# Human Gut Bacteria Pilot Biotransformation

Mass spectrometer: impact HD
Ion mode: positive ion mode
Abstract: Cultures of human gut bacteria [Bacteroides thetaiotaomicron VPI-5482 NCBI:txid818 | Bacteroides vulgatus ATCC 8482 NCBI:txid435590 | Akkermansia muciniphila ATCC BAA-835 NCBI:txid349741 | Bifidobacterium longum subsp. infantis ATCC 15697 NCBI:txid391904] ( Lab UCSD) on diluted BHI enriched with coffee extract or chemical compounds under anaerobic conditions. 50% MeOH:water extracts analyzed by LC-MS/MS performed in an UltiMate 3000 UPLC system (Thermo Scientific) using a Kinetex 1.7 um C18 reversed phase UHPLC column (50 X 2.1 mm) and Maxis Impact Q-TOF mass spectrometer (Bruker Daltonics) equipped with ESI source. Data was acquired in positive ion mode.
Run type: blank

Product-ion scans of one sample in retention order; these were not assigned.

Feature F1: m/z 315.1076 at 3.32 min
84.0279: 6, 93.0193: 5, 95.0365: 5
98.9277: 14, 104.9873: 38, 105.9908: 5
116.9439: 8, 134.9572: 8, 137.0580: 4
145.0613: 7, 149.0224: 100, 150.0278: 8
152.9741: 5, 194.9743: 5

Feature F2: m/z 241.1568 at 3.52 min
69.0184: 6, 81.0180: 7, 93.0223: 6
94.9666: 7, 98.9278: 100, 107.0376: 6
109.0560: 12, 116.9430: 84, 120.9378: 6
134.9574: 55, 152.9719: 42, 170.9868: 6
200.9856: 8, 225.0202: 8

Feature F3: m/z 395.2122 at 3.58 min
70.0088: 9, 94.9683: 11, 98.9301: 8
109.0555: 11, 110.0266: 14, 149.0214: 10
193.0098: 13, 193.0540: 9, 292.9676: 11
299.1431: 9, 323.2190: 10, 377.2053: 16
393.2093: 16, 395.2113: 100

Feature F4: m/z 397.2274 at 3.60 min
84.0282: 7, 129.0628: 8, 142.9674: 8
165.0550: 7, 174.9971: 7, 203.0785: 7
292.9674: 11, 311.2056: 7, 373.1749: 7
378.2012: 9, 379.2154: 12, 380.2189: 9
395.2136: 67, 397.2305: 100

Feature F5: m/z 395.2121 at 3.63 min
94.9666: 8, 97.0166: 7, 110.0250: 8
120.0375: 5, 129.0571: 6, 252.9449: 7
274.9594: 6, 279.1530: 5, 292.9735: 6
377.2028: 7, 379.2152: 13, 379.3015: 8
393.2107: 8, 395.2131: 100

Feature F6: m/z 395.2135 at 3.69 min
76.9530: 6, 109.0575: 6, 116.9953: 8
133.0275: 5, 135.0795: 5, 157.0320: 5
172.9153: 4, 259.1456: 5, 260.1512: 5
292.9728: 6, 334.2160: 4, 377.2056: 6
379.2145: 16, 395.2123: 100

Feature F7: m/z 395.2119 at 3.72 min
94.9687: 12, 110.0284: 5, 116.9405: 6
161.0636: 5, 197.0711: 4, 287.1342: 6
292.9650: 8, 303.1339: 7, 377.1970: 6
379.2149: 7, 379.3046: 5, 380.2329: 6
393.2075: 8, 395.2128: 100

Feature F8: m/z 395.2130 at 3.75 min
76.9523: 10, 94.9687: 20, 109.0547: 6
149.0234: 7, 161.0638: 6, 163.0456: 6
289.1149: 7, 292.9639: 12, 303.1262: 9
377.2025: 8, 379.2212: 9, 379.3024: 8
393.2043: 12, 395.2148: 100

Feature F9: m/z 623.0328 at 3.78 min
331.9419: 8, 335.2005: 5, 351.9456: 7
393.9606: 14, 413.9687: 14, 415.9631: 13
455.9810: 15, 457.9805: 5, 475.9879: 19
477.9833: 34, 540.0023: 80, 541.0039: 11
558.0138: 30, 623.0306: 100

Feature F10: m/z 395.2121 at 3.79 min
76.9517: 7, 94.9670: 6, 95.0371: 5
107.0404: 4, 246.1344: 4, 292.9640: 5
311.1030: 5, 315.1350: 5, 323.2274: 4
353.1879: 4, 377.2005: 8, 379.2204: 14
393.2132: 6, 395.2125: 100

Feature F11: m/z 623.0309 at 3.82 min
307.1714: 5, 331.9393: 6, 351.9446: 6
393.9597: 14, 413.9674: 10, 415.9629: 13
455.9795: 12, 457.9739: 7, 475.9862: 13
477.9836: 27, 540.0023: 80, 541.0014: 8
558.0140: 30, 623.0319: 100

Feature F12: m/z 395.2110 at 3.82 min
93.0210: 5, 94.9666: 11, 95.0389: 6
110.0262: 7, 129.0331: 4, 129.0532: 4
259.1460: 6, 292.9678: 5, 377.2033: 10
378.2076: 5, 379.2175: 13, 379.3001: 6
393.1988: 7, 395.2135: 100

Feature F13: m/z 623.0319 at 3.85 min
331.9404: 9, 335.2057: 5, 337.0912: 4
351.9481: 8, 393.9581: 10, 413.9714: 10
415.9641: 10, 455.9791: 10, 475.9866: 18
477.9828: 27, 540.0027: 74, 541.0085: 7
558.0137: 28, 623.0330: 100

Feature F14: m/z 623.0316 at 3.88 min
307.1706: 4, 331.9390: 6, 351.9436: 6
393.9612: 15, 413.9690: 9, 415.9623: 10
455.9810: 12, 457.9771: 5, 475.9883: 14
477.9834: 26, 540.0033: 73, 541.0024: 8
558.0140: 27, 623.0325: 100

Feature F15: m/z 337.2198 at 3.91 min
95.0360: 14, 98.9291: 8, 107.0421: 8
110.0241: 7, 123.0403: 9, 215.9597: 7
235.1068: 9, 263.1398: 9, 277.1577: 23
291.1724: 7, 292.9676: 10, 317.1984: 9
335.2063: 100, 337.2182: 25

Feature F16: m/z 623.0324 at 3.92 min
289.9239: 5, 331.9395: 8, 335.2055: 7
351.9486: 6, 393.9622: 14, 413.9687: 12
415.9608: 9, 455.9810: 11, 475.9888: 14
477.9837: 27, 540.0021: 71, 541.0058: 8
558.0130: 33, 623.0322: 100

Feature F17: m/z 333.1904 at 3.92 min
81.0170: 7, 93.0210: 4, 95.0369: 7
104.9875: 23, 109.0569: 7, 113.0505: 3
119.0424: 5, 149.0233: 100, 150.0261: 6
152.9685: 4, 159.0771: 3, 170.9803: 5
317.1925: 4, 333.1899: 41

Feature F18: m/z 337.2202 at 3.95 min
94.9678: 7, 110.0277: 7, 124.9786: 6
137.0187: 10, 221.0916: 6, 235.1051: 6
235.1414: 7, 249.1630: 6, 263.1430: 6
277.1628: 8, 292.9678: 9, 317.1902: 10
321.2116: 6, 335.2054: 100

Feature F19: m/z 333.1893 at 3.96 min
81.0187: 6, 91.0042: 5, 93.0211: 5
95.0386: 12, 104.9863: 34, 107.0042: 4
107.0412: 8, 109.0563: 9, 135.0771: 4
149.0232: 100, 150.0271: 8, 170.9821: 6
331.1947: 4, 333.1894: 48

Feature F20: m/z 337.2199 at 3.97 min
76.9530: 13, 133.0613: 9, 135.0414: 9
147.0115: 9, 152.9718: 9, 235.1112: 12
249.1208: 9, 249.1594: 15, 263.1459: 13
292.9681: 16, 319.2079: 17, 321.2072: 11
335.2067: 100, 337.2199: 26

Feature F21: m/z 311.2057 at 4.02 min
81.0172: 14, 95.0010: 19, 95.0365: 24
107.0026: 13, 109.0189: 11, 109.0562: 17
111.0005: 15, 149.0238: 12, 153.0184: 25
191.0779: 25, 209.0905: 100, 210.0950: 13
237.0894: 17, 275.1813: 10

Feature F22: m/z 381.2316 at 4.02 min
86.0457: 7, 94.9681: 9, 95.0376: 11
121.0573: 7, 123.0376: 10, 131.0108: 10
168.9496: 16, 179.0771: 8, 205.0108: 8
205.0909: 7, 214.9973: 7, 319.1625: 10
325.2447: 13, 381.2325: 100

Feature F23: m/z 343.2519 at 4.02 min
76.9522: 71, 81.0170: 25, 94.9668: 99
95.0366: 29, 104.9870: 31, 109.0551: 27
143.0117: 19, 147.0113: 23, 163.0401: 19
240.2085: 100, 259.1511: 15, 323.2238: 34
325.2384: 26, 341.2359: 25

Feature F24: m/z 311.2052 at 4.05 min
81.0177: 13, 93.0209: 10, 95.0001: 18
95.0369: 16, 107.0413: 11, 109.0187: 12
109.0558: 20, 110.9986: 11, 149.0237: 11
153.0188: 25, 197.1239: 10, 209.0903: 100
210.0932: 15, 237.0887: 21

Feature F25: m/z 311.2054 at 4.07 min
81.0185: 17, 94.9989: 18, 95.0375: 18
98.9964: 11, 107.0394: 13, 109.0557: 19
110.9983: 16, 123.0380: 13, 133.0606: 16
151.0392: 16, 153.0188: 21, 209.0905: 100
210.0943: 16, 237.0896: 19

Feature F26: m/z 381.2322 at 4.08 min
95.0371: 10, 102.0457: 6, 110.0271: 6
112.0408: 7, 121.0596: 6, 123.0394: 6
193.0576: 7, 207.1065: 6, 301.1535: 7
303.1310: 8, 317.1449: 10, 325.2351: 7
379.2275: 19, 381.2332: 100

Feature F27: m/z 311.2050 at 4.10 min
81.0189: 11, 95.0004: 10, 95.0371: 17
107.0040: 12, 107.0406: 11, 109.0191: 9
110.9994: 14, 123.0398: 9, 135.0767: 12
153.0181: 21, 191.0783: 9, 209.0901: 100
210.0946: 15, 237.0900: 17

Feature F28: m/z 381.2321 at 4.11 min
81.0186: 10, 84.0295: 5, 94.9672: 6
95.0365: 14, 110.0272: 7, 135.0416: 5
135.0757: 5, 138.9987: 5, 160.9805: 6
186.9619: 8, 295.1378: 5, 363.2188: 6
379.2114: 8, 381.2336: 100

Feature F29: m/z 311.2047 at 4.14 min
81.0178: 8, 93.0211: 8, 95.0367: 9
110.9995: 12, 119.0417: 7, 125.0185: 11
127.0335: 11, 133.0626: 11, 153.0189: 22
181.0906: 13, 191.0785: 16, 209.0903: 100
210.0934: 11, 237.0893: 29

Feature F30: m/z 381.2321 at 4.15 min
81.0189: 7, 95.0376: 6, 123.0361: 6
137.0574: 6, 152.9538: 6, 161.1699: 5
179.0721: 8, 219.0339: 5, 279.0923: 5
299.1233: 6, 317.1461: 5, 363.2221: 12
379.2329: 7, 381.2336: 100

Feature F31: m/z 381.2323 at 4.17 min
107.0405: 5, 109.0559: 6, 121.0598: 4
123.0401: 5, 147.0818: 7, 150.9386: 4
151.0366: 5, 186.9628: 5, 217.0483: 4
221.0095: 5, 283.1401: 6, 326.2461: 5
379.2382: 5, 381.2318: 100

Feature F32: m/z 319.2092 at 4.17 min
81.0176: 6, 95.0367: 9, 104.9877: 8
107.0387: 6, 116.9434: 7, 123.0375: 5
135.0780: 13, 145.0636: 6, 195.0383: 6
203.0396: 6, 205.0094: 7, 215.0037: 9
315.1343: 5, 319.2081: 100

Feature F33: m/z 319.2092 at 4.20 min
76.9526: 9, 85.0133: 12, 95.0380: 9
105.0219: 8, 111.0751: 7, 125.0564: 9
136.0760: 7, 148.0839: 7, 174.9959: 7
193.0105: 7, 292.9652: 9, 303.1296: 7
317.1975: 7, 319.2084: 100

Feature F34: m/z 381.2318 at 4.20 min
83.0342: 4, 123.0396: 6, 125.0580: 4
150.9370: 10, 150.9971: 5, 169.0461: 5
181.0564: 5, 186.9636: 6, 229.1309: 5
231.1029: 6, 259.0876: 4, 319.1621: 6
379.2114: 5, 381.2322: 100

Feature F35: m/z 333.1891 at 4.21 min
66.9986: 6, 81.0182: 11, 91.0053: 6
95.0006: 7, 95.0361: 7, 104.9879: 24
109.0572: 10, 121.0591: 5, 131.0463: 5
135.0801: 6, 149.0235: 100, 150.0259: 21
331.1856: 6, 333.1904: 59

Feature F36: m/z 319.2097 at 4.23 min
81.0180: 11, 83.0355: 7, 95.0359: 7
107.0412: 9, 109.0544: 16, 121.0590: 9
123.0424: 6, 123.0758: 8, 124.0778: 7
150.0293: 8, 168.9518: 11, 186.9639: 9
287.1387: 10, 319.2084: 100

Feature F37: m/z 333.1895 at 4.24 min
81.0171: 7, 95.0369: 23, 97.0181: 9
104.9875: 22, 105.0235: 8, 107.0396: 9
109.0560: 23, 121.0593: 9, 123.0759: 7
133.0607: 8, 135.0779: 7, 149.0230: 98
150.0265: 9, 333.1898: 100

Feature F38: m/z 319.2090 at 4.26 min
85.0122: 6, 94.9665: 6, 107.0409: 10
109.0187: 6, 110.0261: 6, 111.0695: 7
121.0601: 11, 123.0741: 8, 133.0628: 8
135.0780: 6, 146.9595: 6, 186.9967: 6
317.1890: 5, 319.2096: 100

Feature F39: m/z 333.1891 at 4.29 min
81.0187: 13, 93.0204: 9, 95.0369: 24
104.9866: 30, 105.0233: 6, 107.0400: 15
109.0564: 14, 121.0597: 7, 131.0486: 5
135.0775: 6, 147.0812: 5, 149.0227: 90
331.1895: 7, 333.1885: 100

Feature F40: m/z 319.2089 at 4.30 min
95.0382: 8, 105.0251: 5, 109.0556: 8
116.9467: 4, 123.0731: 4, 145.0641: 4
147.0803: 5, 170.9847: 6, 180.1169: 5
186.9614: 6, 201.0139: 5, 259.1019: 4
317.1900: 7, 319.2088: 100

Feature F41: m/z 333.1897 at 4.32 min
81.0180: 13, 93.0205: 8, 95.0004: 8
95.0363: 14, 97.0169: 9, 98.9985: 6
104.9873: 18, 107.0422: 8, 109.0192: 7
109.0554: 13, 149.0239: 82, 150.0279: 7
331.1960: 7, 333.1898: 100

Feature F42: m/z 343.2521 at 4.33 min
76.9524: 65, 81.0179: 23, 94.9672: 100
95.0358: 16, 109.0565: 16, 116.9934: 18
120.9895: 14, 121.0590: 18, 143.0135: 24
163.0425: 18, 323.2250: 48, 324.2272: 14
325.2383: 20, 341.2356: 24

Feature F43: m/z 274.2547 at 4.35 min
70.0100: 2, 88.0257: 7, 95.0377: 1
102.0449: 5, 106.0404: 10, 107.0445: 1
119.0404: 1, 186.9576: 1, 212.2124: 1
230.2236: 6, 231.2287: 1, 256.2424: 18
257.2451: 3, 274.2549: 100

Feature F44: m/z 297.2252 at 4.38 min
79.0018: 28, 81.0170: 54, 83.0336: 32
91.0044: 34, 93.0214: 51, 95.0008: 61
95.0378: 100, 109.0185: 23, 109.0566: 50
111.0355: 32, 121.0587: 34, 123.0758: 28
135.0795: 34, 279.2134: 47

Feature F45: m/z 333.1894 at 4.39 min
81.0174: 21, 93.0210: 8, 95.0377: 19
104.9880: 23, 109.0567: 24, 121.0588: 14
123.0392: 6, 123.0742: 8, 133.0605: 9
147.0814: 9, 149.0230: 92, 150.0270: 18
331.1945: 9, 333.1895: 100

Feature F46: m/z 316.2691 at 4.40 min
81.0176: 53, 83.0331: 30, 93.0202: 28
94.9997: 28, 95.0369: 81, 104.9882: 41
107.0392: 26, 109.0562: 62, 119.0441: 31
121.0587: 27, 123.0760: 32, 149.0232: 100
161.0999: 32, 279.2130: 52

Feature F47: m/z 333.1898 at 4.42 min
81.0181: 17, 83.0334: 10, 91.0049: 9
93.0208: 16, 95.0368: 19, 98.9977: 9
104.9863: 30, 109.0568: 20, 111.0364: 10
121.0576: 10, 149.0236: 100, 150.0264: 23
161.0971: 9, 333.1894: 93

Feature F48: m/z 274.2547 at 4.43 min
88.0257: 11, 100.0286: 4, 102.0445: 6
106.0400: 9, 119.0457: 4, 168.9499: 3
170.9811: 3, 212.2114: 8, 230.2221: 8
254.2263: 12, 255.2290: 3, 256.2410: 13
257.2411: 5, 274.2536: 100

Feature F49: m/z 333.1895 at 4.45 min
81.0170: 13, 83.0346: 7, 93.0206: 8
95.0378: 16, 104.9875: 23, 109.0200: 7
109.0567: 20, 121.0579: 11, 123.0743: 9
133.0608: 8, 149.0227: 100, 149.0955: 10
331.2006: 14, 333.1886: 97

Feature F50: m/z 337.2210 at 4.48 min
94.9672: 15, 124.9810: 21, 137.0179: 20
207.0714: 22, 207.1072: 17, 221.0882: 30
235.1096: 16, 235.1447: 28, 249.1282: 19
249.1571: 40, 263.1403: 14, 277.1576: 26
335.2062: 100, 337.2197: 44

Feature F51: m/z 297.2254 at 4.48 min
81.0176: 53, 93.0199: 25, 95.0010: 29
95.0375: 100, 97.0176: 19, 98.9970: 17
109.0560: 49, 121.0589: 27, 123.0762: 25
133.0606: 23, 135.0766: 35, 155.1106: 18
221.1640: 23, 279.2146: 41

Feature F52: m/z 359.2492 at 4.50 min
76.9528: 38, 94.9672: 65, 95.0374: 30
104.9875: 22, 109.0553: 16, 112.9819: 16
143.0133: 19, 159.0138: 19, 163.0401: 24
321.2107: 20, 323.2242: 100, 324.2301: 19
339.2195: 22, 341.2361: 44

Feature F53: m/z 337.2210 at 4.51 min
124.9796: 25, 137.0177: 23, 143.0163: 15
179.0725: 18, 221.0897: 26, 221.1253: 25
235.1044: 17, 235.1429: 27, 249.1243: 21
249.1600: 24, 277.1590: 19, 291.1761: 17
335.2064: 100, 337.2179: 39

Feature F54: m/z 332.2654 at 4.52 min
81.0186: 19, 95.0376: 52, 97.0171: 11
104.9884: 27, 107.0397: 16, 109.0192: 13
109.0568: 32, 123.0748: 14, 133.0600: 13
135.0777: 21, 149.0230: 100, 161.1005: 13
225.0170: 11, 295.2100: 17

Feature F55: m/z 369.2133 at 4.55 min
76.9527: 10, 94.9657: 11, 107.0392: 8
109.0589: 8, 124.9795: 12, 138.9988: 17
147.0108: 7, 225.0504: 8, 239.0621: 7
261.1199: 7, 267.0996: 8, 268.2427: 100
269.2480: 13, 329.1818: 7

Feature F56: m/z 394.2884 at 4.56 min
69.0140: 15, 76.9516: 74, 81.0175: 18
94.9675: 100, 95.0362: 22, 109.0549: 16
132.9917: 31, 147.0107: 33, 161.0290: 15
259.1479: 17, 323.2260: 35, 343.2538: 17
377.2025: 22, 379.3033: 45

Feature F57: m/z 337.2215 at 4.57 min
124.9799: 26, 137.0167: 30, 193.0898: 25
207.0742: 20, 221.0885: 27, 221.1269: 24
235.1074: 22, 235.1438: 26, 249.1245: 20
249.1609: 37, 263.1442: 26, 277.1562: 19
335.2066: 100, 337.2199: 43

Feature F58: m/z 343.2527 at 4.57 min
76.9521: 47, 81.0174: 22, 94.9672: 100
95.0365: 28, 109.0556: 21, 112.9827: 15
116.9939: 16, 143.0141: 17, 147.0100: 16
157.0328: 23, 287.1854: 12, 323.2259: 39
325.2401: 42, 341.2368: 20

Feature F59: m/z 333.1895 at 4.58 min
81.0179: 20, 91.0066: 8, 95.0009: 9
95.0370: 32, 104.9886: 19, 107.0401: 10
109.0204: 7, 109.0560: 18, 135.0790: 7
149.0237: 68, 150.0274: 7, 225.0209: 9
331.1976: 8, 333.1897: 100

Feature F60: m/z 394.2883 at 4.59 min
76.9519: 61, 81.0173: 27, 94.9676: 100
95.0369: 29, 97.0170: 27, 107.0408: 22
133.0624: 18, 143.0133: 25, 147.0108: 49
173.0311: 19, 323.2253: 28, 341.2331: 19
343.2541: 24, 379.3058: 39

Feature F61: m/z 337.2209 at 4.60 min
94.9693: 16, 124.9806: 31, 137.0180: 20
179.0726: 18, 193.0523: 16, 193.0879: 15
221.1270: 18, 235.1071: 18, 235.1420: 23
249.1619: 45, 263.1405: 21, 291.1766: 21
335.2038: 100, 337.2176: 36

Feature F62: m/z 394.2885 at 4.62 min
76.9519: 100, 93.0212: 34, 94.9679: 94
95.0367: 36, 109.0558: 31, 112.9815: 33
116.9944: 58, 132.9922: 38, 143.0144: 43
147.0113: 59, 173.0296: 30, 299.1872: 27
343.2506: 31, 379.3023: 81

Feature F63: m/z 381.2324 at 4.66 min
85.0519: 2, 112.9815: 2, 152.9732: 2
168.9507: 3, 186.9669: 2, 205.0063: 2
214.0713: 2, 320.2418: 9, 343.2447: 2
363.2231: 4, 365.2347: 2, 379.2214: 2
379.2753: 2, 381.2323: 100

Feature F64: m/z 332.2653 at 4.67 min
81.0181: 40, 93.0202: 24, 95.0004: 24
95.0379: 39, 98.9952: 15, 104.9867: 20
107.0422: 13, 109.0199: 24, 109.0558: 42
121.0578: 15, 133.0609: 17, 147.0816: 13
149.0237: 100, 295.2100: 21

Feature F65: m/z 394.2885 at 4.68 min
76.9511: 72, 81.0169: 32, 93.0213: 27
94.9671: 100, 95.0369: 30, 109.0569: 31
116.9941: 24, 147.0105: 47, 161.0282: 28
173.0302: 32, 323.2258: 41, 341.2348: 26
343.2535: 33, 379.3043: 76

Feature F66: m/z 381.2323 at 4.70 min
94.9653: 2, 135.0799: 2, 222.0657: 2
259.1415: 2, 301.1555: 2, 317.1941: 2
320.2404: 9, 321.2410: 3, 325.2190: 2
363.2204: 5, 365.2413: 2, 379.2228: 3
379.2636: 2, 381.2316: 100

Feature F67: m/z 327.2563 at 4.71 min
76.9522: 58, 80.9817: 28, 93.0219: 18
94.9673: 100, 94.9994: 26, 95.0374: 14
98.9959: 14, 109.0556: 14, 112.9823: 18
125.0188: 10, 131.0155: 11, 137.0220: 30
159.0494: 12, 327.2554: 19

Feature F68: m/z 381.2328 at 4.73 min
69.0150: 2, 121.0567: 3, 150.9378: 2
154.9756: 2, 168.9500: 3, 249.1641: 2
319.2060: 2, 320.2412: 23, 321.2451: 6
326.2340: 3, 363.2187: 8, 379.2161: 4
379.2751: 3, 381.2314: 100

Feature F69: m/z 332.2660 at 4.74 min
66.9986: 11, 81.0176: 21, 93.0208: 24
95.0373: 44, 104.9874: 30, 109.0203: 11
109.0562: 25, 123.0740: 18, 133.0604: 14
135.0780: 12, 137.0566: 11, 149.0233: 100
277.1978: 13, 295.2081: 12

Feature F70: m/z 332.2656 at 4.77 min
81.0179: 23, 93.0204: 21, 95.0012: 18
95.0370: 43, 104.9870: 15, 109.0213: 14
109.0558: 41, 119.0418: 14, 121.0583: 20
123.0376: 17, 133.0600: 21, 135.0782: 14
149.0231: 100, 225.0170: 16

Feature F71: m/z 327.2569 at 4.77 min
76.9518: 46, 81.0179: 10, 94.9672: 100
95.0008: 8, 95.0374: 22, 107.0399: 10
109.0561: 14, 112.9839: 15, 116.9936: 14
121.0582: 11, 137.0206: 21, 161.1006: 11
193.1320: 9, 327.2572: 16

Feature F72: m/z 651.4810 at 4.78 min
124.9796: 16, 137.0181: 10, 151.0360: 8
249.1608: 26, 319.2089: 24, 321.2244: 28
333.1880: 9, 335.2053: 40, 336.2082: 8
337.0921: 29, 337.2208: 100, 338.2243: 24
339.2323: 10, 351.1996: 7

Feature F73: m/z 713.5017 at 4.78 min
124.9797: 26, 249.1614: 21, 321.2247: 16
335.2054: 50, 337.2208: 100, 338.2250: 22
339.2380: 14, 380.2650: 28, 381.2326: 100
382.2341: 35, 383.2462: 57, 397.2286: 26
399.2442: 100, 400.2483: 24

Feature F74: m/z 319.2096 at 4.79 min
81.0170: 5, 94.9682: 2, 95.0374: 7
98.9970: 2, 109.0550: 4, 121.0600: 3
153.0886: 2, 186.9691: 2, 225.0293: 3
227.0121: 4, 231.1031: 2, 243.1172: 4
317.1964: 5, 319.2097: 100

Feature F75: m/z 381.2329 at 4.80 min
76.9507: 3, 95.0360: 4, 152.9675: 4
163.0398: 4, 186.9625: 3, 207.0727: 3
209.0506: 3, 301.1543: 4, 302.1572: 3
320.2412: 43, 321.2458: 9, 363.2206: 9
379.2756: 3, 381.2324: 100

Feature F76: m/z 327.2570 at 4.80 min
76.9516: 86, 94.9671: 100, 95.0029: 12
95.0370: 15, 109.0183: 12, 112.9826: 17
116.9926: 12, 120.9883: 12, 123.0745: 14
137.0208: 28, 145.0311: 12, 193.1281: 23
249.1665: 15, 327.2573: 64

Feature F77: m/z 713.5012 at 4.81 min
124.9791: 27, 249.1601: 15, 321.2238: 14
335.2056: 37, 337.2218: 100, 338.2251: 19
339.2346: 19, 380.2673: 39, 381.2325: 73
382.2351: 21, 383.2467: 46, 397.2300: 24
399.2444: 88, 400.2469: 21

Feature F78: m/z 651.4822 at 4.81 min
124.9800: 13, 137.0195: 7, 249.1605: 22
319.2103: 21, 320.2097: 6, 321.2255: 26
335.2060: 38, 336.2078: 8, 337.0915: 26
337.2213: 100, 338.0925: 7, 338.2250: 18
339.2350: 7, 351.2029: 8

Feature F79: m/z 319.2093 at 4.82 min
81.0173: 3, 83.0352: 2, 91.0051: 3
95.0359: 2, 109.0565: 3, 111.0366: 3
119.0419: 2, 121.0581: 3, 146.9649: 3
161.0978: 2, 170.9813: 2, 271.1700: 2
317.1935: 10, 319.2095: 100

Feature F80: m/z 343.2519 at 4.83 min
76.9519: 63, 81.0179: 30, 93.0205: 28
94.9677: 100, 95.0374: 27, 112.9821: 22
128.9954: 22, 131.0117: 21, 143.0147: 51
157.0330: 24, 171.0499: 21, 323.2251: 76
324.2289: 25, 341.2368: 46

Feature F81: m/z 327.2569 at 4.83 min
76.9519: 69, 81.0177: 15, 91.0045: 12
94.9671: 100, 95.0010: 17, 95.0364: 16
116.9930: 13, 123.0752: 15, 131.0465: 16
133.0611: 16, 135.0788: 15, 193.1287: 14
209.0889: 17, 327.2567: 25

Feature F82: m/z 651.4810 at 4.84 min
124.9796: 19, 137.0190: 10, 235.1425: 7
249.1603: 27, 319.2089: 23, 321.2251: 26
335.2044: 31, 336.2078: 6, 337.0906: 31
337.2215: 100, 338.0946: 7, 338.2242: 23
339.2336: 8, 351.2000: 7

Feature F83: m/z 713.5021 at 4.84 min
124.9792: 23, 142.9756: 21, 249.1620: 18
321.2252: 17, 335.2048: 28, 337.2214: 100
338.2255: 19, 380.2678: 40, 381.2325: 77
382.2352: 24, 383.2470: 40, 397.2264: 28
399.2448: 86, 400.2465: 26

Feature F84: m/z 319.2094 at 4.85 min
91.0047: 2, 93.0236: 2, 95.0368: 4
107.0389: 5, 144.9824: 2, 147.0783: 2
170.9778: 2, 189.0259: 2, 205.0100: 2
225.0424: 2, 243.1130: 4, 283.1403: 2
317.1916: 7, 319.2097: 100

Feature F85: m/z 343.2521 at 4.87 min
76.9523: 65, 81.0177: 26, 94.9677: 100
95.0375: 33, 109.0567: 20, 120.9879: 22
132.9914: 17, 143.0154: 64, 147.0108: 21
157.0320: 30, 171.0509: 29, 323.2244: 78
324.2301: 22, 341.2379: 42

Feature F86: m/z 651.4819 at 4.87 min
124.9793: 13, 137.0184: 9, 151.0369: 6
195.0701: 7, 249.1602: 27, 319.2081: 21
320.2135: 6, 321.2253: 25, 335.2061: 28
336.2114: 7, 337.0923: 28, 337.2215: 100
338.2253: 22, 339.2338: 7

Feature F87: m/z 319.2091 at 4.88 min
66.9997: 2, 69.0140: 2, 78.9682: 2
81.0175: 2, 95.0010: 3, 95.0367: 7
97.0164: 2, 109.0571: 2, 119.0410: 2
121.0246: 2, 123.0392: 2, 165.1296: 2
317.1932: 6, 319.2098: 100

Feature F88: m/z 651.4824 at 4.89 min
124.9796: 15, 137.0179: 8, 235.1431: 8
249.1600: 27, 319.2090: 20, 320.2399: 6
321.2255: 24, 335.2058: 28, 336.2085: 8
337.0910: 28, 337.2216: 100, 338.0951: 6
338.2254: 23, 339.2333: 7

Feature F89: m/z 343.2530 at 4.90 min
76.9521: 60, 81.0168: 22, 94.9668: 100
95.0370: 24, 128.9953: 28, 131.0132: 21
143.0146: 51, 145.0319: 24, 147.0090: 24
157.0330: 36, 171.0533: 25, 173.0294: 20
323.2249: 77, 341.2367: 47

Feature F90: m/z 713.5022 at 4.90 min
124.9794: 29, 142.9756: 22, 249.1582: 13
335.2057: 24, 337.2206: 100, 338.2245: 22
367.2524: 15, 380.2662: 13, 381.2327: 64
382.2349: 20, 383.2478: 43, 397.2309: 23
399.2444: 77, 400.2477: 24

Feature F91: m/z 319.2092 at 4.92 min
81.0184: 5, 83.0347: 3, 91.0056: 2
94.9633: 2, 95.0051: 2, 97.0517: 2
107.0048: 2, 107.0412: 2, 116.9458: 2
133.0618: 3, 163.0455: 2, 243.1146: 2
317.1898: 6, 319.2096: 100
